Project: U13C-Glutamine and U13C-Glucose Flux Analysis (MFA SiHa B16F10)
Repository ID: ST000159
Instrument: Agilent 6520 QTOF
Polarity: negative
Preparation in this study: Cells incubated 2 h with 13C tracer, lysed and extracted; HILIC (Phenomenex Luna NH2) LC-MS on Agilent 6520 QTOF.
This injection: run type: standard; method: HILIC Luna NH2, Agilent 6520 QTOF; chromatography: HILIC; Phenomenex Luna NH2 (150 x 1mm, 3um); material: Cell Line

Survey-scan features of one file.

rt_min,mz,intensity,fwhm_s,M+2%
32.49,286.101,8.7e2,43,-
32.51,156.947,1.7e3,14,-
32.51,325.026,1.2e3,11,-
32.51,277.121,8.4e2,53,-
32.51,209.934,8.4e2,18,-
32.51,318.887,8.2e2,49,-
32.51,407.159,7.4e2,7,-
32.53,199.169,7.9e2,43,-
32.53,940.001,7.6e2,95,-
32.54,351.098,9.2e2,21,-
32.54,291.100,8.7e2,12,-
32.54,466.161,7.7e2,5,-
32.56,325.030,1.3e3,7,-
32.56,186.974,7.6e2,7,-
32.58,332.273,1.4e3,10,-
32.58,293.891,1.0e3,38,-
32.58,361.184,7.9e2,21,-
32.59,414.876,1.3e3,9,-
32.61,176.927,9.5e2,31,-
32.61,442.135,9.2e2,17,-
32.61,267.146,8.4e2,58,-
32.66,329.092,1.2e3,19,-
32.66,373.085,1.1e3,3,-
32.68,465.149,1.6e3,16,-
32.68,234.921,1.5e3,8,-
32.68,443.127,1.0e3,13,-
32.68,409.242,9.3e2,21,-
32.68,535.807,9.2e2,57,-
32.68,214.912,8.3e2,26,-
32.69,134.972,9.3e2,38,-
32.73,325.029,1.4e3,43,-
32.73,367.243,1.2e3,54,-
32.74,186.973,1.4e3,23,-
32.74,274.880,8.8e2,30,-
32.76,337.898,1.8e3,86,-
32.76,202.053,8.8e2,92,-
32.79,443.131,9.3e2,10,-
32.81,407.159,7.6e2,21,-
32.83,194.904,1.2e3,11,-
32.83,285.045,1.1e3,10,-
